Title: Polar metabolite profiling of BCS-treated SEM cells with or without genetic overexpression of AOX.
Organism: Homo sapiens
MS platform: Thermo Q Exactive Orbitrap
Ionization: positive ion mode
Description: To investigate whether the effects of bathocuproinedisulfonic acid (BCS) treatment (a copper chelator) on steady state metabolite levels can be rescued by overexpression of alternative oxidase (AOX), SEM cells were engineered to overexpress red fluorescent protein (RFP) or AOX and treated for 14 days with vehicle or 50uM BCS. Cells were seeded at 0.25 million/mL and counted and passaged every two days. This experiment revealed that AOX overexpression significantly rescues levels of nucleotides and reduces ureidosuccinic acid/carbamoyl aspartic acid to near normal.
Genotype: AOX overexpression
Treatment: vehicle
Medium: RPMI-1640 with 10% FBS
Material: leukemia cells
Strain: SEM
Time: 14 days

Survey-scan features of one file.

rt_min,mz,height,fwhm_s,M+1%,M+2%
2.43,100.075,2.0e5,68,-,-
2.43,142.086,1.1e5,85,-,-
2.45,212.149,5.2e5,17,-,-
2.45,283.029,2.1e5,21,-,-
2.45,87.623,1.5e5,6,-,-
2.45,174.204,6.7e4,87,-,-
2.45,181.097,6.1e4,9,-,-
2.48,234.076,3.1e5,57,-,-
2.48,139.123,2.2e5,21,-,-
2.48,213.086,1.8e5,12,-,-
2.48,250.050,8.9e4,29,-,-
2.48,286.055,7.3e4,9,-,-
2.48,189.196,7.0e4,90,-,-
2.48,255.060,5.4e4,8,-,-
2.48,434.332,5.0e4,11,-,-
2.50,270.115,5.3e4,84,-,-
2.50,199.071,4.8e4,12,-,-
2.53,256.092,3.0e5,15,-,-
2.53,139.086,2.5e5,15,-,-
2.53,199.096,1.4e5,33,-,-
2.53,190.097,1.1e5,12,-,-
2.53,221.055,1.1e5,15,-,-
2.53,261.047,1.1e5,17,-,-
2.53,206.138,9.7e4,29,-,-
2.53,213.123,8.1e4,24,-,-
2.53,187.144,6.0e4,18,-,-
2.53,302.194,5.3e4,15,-,-
2.53,355.111,4.1e4,14,-,-
2.55,121.076,3.6e5,14,-,-
2.55,124.075,2.9e5,14,-,-
2.55,214.107,1.9e5,17,-,-
2.55,270.096,1.3e5,12,-,-
2.55,154.044,1.1e5,96,-,-
2.55,239.078,1.1e5,11,-,-
2.55,314.179,8.1e4,47,-,-
2.55,533.441,6.7e4,76,-,-
2.55,124.039,5.5e4,44,-,-
2.55,248.169,5.3e4,15,-,-
2.58,198.052,2.3e5,12,-,-
2.58,172.096,2.2e5,17,-,-
2.58,222.052,1.9e5,12,-,-
2.58,169.133,1.5e5,18,-,-
2.58,227.175,9.7e4,20,-,-
2.58,123.091,8.5e4,26,-,-
2.58,297.107,5.5e4,30,-,-
2.58,150.074,5.4e4,14,-,-
2.58,158.081,5.2e4,36,-,-
2.58,109.101,5.1e4,30,-,-
2.58,164.066,5.1e4,23,-,-
2.60,326.252,4.4e4,24,-,-
2.63,169.097,2.4e5,18,-,-
2.63,193.158,9.3e4,93,-,-
2.63,258.096,5.3e4,21,-,-
2.63,147.080,5.1e4,9,-,-
2.63,365.204,4.6e4,32,-,-
2.65,208.015,3.5e5,26,-,-
2.65,116.016,5.6e4,39,-,-
2.65,537.165,4.4e4,14,-,-
2.65,233.174,4.4e4,9,-,-
2.65,506.255,4.0e4,26,-,-
2.68,332.329,2.5e5,27,27,-
2.68,139.050,7.6e4,85,-,-
2.68,116.107,4.9e4,17,-,-
2.68,187.082,4.9e4,18,-,-
2.70,170.044,2.6e5,17,-,-
2.70,313.102,1.1e5,17,-,-
2.70,445.380,4.3e4,15,-,-
2.70,182.081,4.2e4,14,-,-
2.73,127.050,3.0e5,12,-,-
2.73,210.012,1.1e5,27,-,-
2.73,229.070,8.5e4,14,-,-
2.73,299.950,5.8e4,21,-,-
2.73,110.060,5.6e4,15,-,-
2.73,388.252,4.1e4,26,-,-
2.75,125.071,2.2e5,54,-,-
2.75,228.047,7.7e4,11,-,-
2.75,193.001,4.6e4,39,-,-
2.75,277.199,4.5e4,27,-,-
2.78,188.055,1.6e5,18,-,-
2.78,95.060,5.2e4,12,-,-
2.78,246.133,4.0e4,30,-,-
2.80,124.063,5.2e5,14,-,-
2.80,165.048,1.2e5,12,-,-
2.80,214.070,1.0e5,21,-,-
2.80,386.975,6.3e4,12,-,-
2.80,194.080,6.0e4,30,-,-
2.80,281.138,5.8e4,56,-,-
2.80,297.241,4.7e4,45,-,-
2.80,73.064,4.5e4,54,-,-
2.80,179.081,4.1e4,14,-,-
2.80,355.979,4.0e4,8,-,-
2.83,268.959,4.3e5,39,-,-
2.83,568.988,2.1e5,23,26,-
2.83,515.411,7.4e4,110,-,-
2.83,202.107,6.9e4,65,-,-
2.83,203.062,5.9e4,88,-,-
2.83,171.076,5.4e4,12,-,-
2.83,370.043,5.1e4,38,-,-
2.83,257.076,5.0e4,15,-,-
2.83,256.081,4.4e4,9,-,-
2.83,448.991,4.4e4,18,-,-
2.83,388.055,4.3e4,15,-,-
2.85,366.073,5.5e5,30,16,-
2.85,130.086,3.3e5,21,-,-
2.85,131.081,1.1e5,14,-,-
2.85,433.028,7.4e4,17,-,-
2.85,144.065,6.5e4,35,-,-
2.85,321.067,6.4e4,14,-,-
2.85,323.085,5.6e4,32,-,-
2.85,155.117,5.0e4,15,-,-
2.85,207.137,4.6e4,14,-,-
2.85,294.205,4.6e4,32,-,-
2.85,136.100,4.0e4,9,-,-
2.85,283.091,4.0e4,8,-,-
2.88,299.086,1.4e5,12,-,-
2.88,347.079,1.2e5,17,-,-
2.88,284.933,9.5e4,38,-,-
2.88,410.040,8.7e4,51,-,-
2.88,206.066,8.2e4,14,-,-
2.88,514.929,6.3e4,35,-,-
2.88,300.142,5.0e4,17,-,-
2.88,256.154,4.7e4,49,-,-
2.88,412.036,4.3e4,14,-,-
2.88,573.944,3.9e4,9,-,-
2.88,384.293,3.9e4,33,-,-
2.90,304.298,6.1e5,23,26,-
2.90,298.095,4.6e5,15,-,-
2.90,213.086,3.0e5,14,-,-
2.90,157.169,2.3e5,54,-,-
2.90,96.044,6.7e4,35,-,-
2.90,344.226,4.7e4,44,-,-
2.90,343.293,4.5e4,32,-,-
2.90,432.278,4.2e4,18,-,-
2.90,175.122,4.1e4,30,-,-
2.93,296.097,3.4e5,15,-,-
2.93,265.070,3.0e5,12,-,-
2.93,197.044,1.5e5,18,-,-
2.93,166.104,1.0e5,27,-,-
2.93,241.203,9.8e4,32,-,-
2.93,537.019,6.7e4,35,-,-
2.93,438.376,5.0e4,48,-,-
2.93,213.112,4.3e4,21,-,-
2.95,190.097,5.5e5,23,10,-
2.95,208.154,3.1e5,18,-,-
2.95,74.060,2.2e5,17,-,-
2.95,72.044,9.1e4,11,-,-
2.95,502.242,7.0e4,84,-,-
2.95,168.065,6.9e4,24,-,-
2.95,227.066,6.2e4,14,-,-
2.95,524.095,5.9e4,30,-,-
2.95,142.049,5.8e4,9,-,-
2.95,283.174,4.8e4,9,-,-
2.95,157.060,4.8e4,11,-,-
2.95,243.133,4.8e4,15,-,-
2.95,214.143,4.0e4,20,-,-
2.98,118.050,3.2e5,11,-,-
2.98,202.180,2.6e5,24,-,-
2.98,137.071,2.4e5,12,-,-
2.98,128.051,2.0e5,9,-,-
2.98,113.071,1.3e5,11,-,-
2.98,166.089,1.2e5,11,-,-
2.98,166.091,1.1e5,23,-,-
2.98,132.065,1.1e5,14,-,-
2.98,165.065,7.7e4,9,-,-
2.98,134.081,6.2e4,17,-,-
2.98,174.076,6.2e4,21,-,-
2.98,276.194,6.2e4,73,-,-
2.98,162.102,5.6e4,18,-,-
2.98,175.148,5.5e4,97,-,-
2.98,184.096,5.3e4,24,-,-
2.98,127.055,5.1e4,6,-,-
2.98,199.107,5.1e4,29,-,-
2.98,99.055,4.8e4,17,-,-
2.98,211.071,4.4e4,15,-,-
2.98,253.190,4.1e4,11,-,-
3.00,256.092,5.9e5,14,11,-
3.00,139.086,1.6e5,14,-,-
3.00,278.073,9.8e4,14,-,-
3.00,182.092,7.0e4,27,-,-
3.00,175.089,6.1e4,151,-,-
3.00,217.092,5.1e4,9,-,-
3.00,75.055,5.0e4,48,-,-
3.00,157.097,5.0e4,30,-,-
3.00,212.127,4.9e4,36,-,-
3.00,235.118,4.4e4,15,-,-
3.00,199.132,3.9e4,11,-,-
3.03,83.060,4.6e5,15,-,-
3.03,355.061,2.4e5,14,24,-
3.03,150.074,1.2e5,36,-,-
3.03,166.105,9.6e4,30,-,-
3.03,355.979,6.4e4,11,-,-
3.03,253.179,4.7e4,15,-,-
3.03,168.104,4.6e4,9,-,-
3.03,280.099,4.4e4,20,-,-
3.03,71.085,4.3e4,18,-,-
3.03,191.143,4.1e4,20,-,-
3.06,475.072,1.7e5,20,36,-
3.06,537.165,4.7e4,37,-,-
3.06,205.190,4.2e4,17,-,-
3.06,240.152,4.0e4,6,-,-
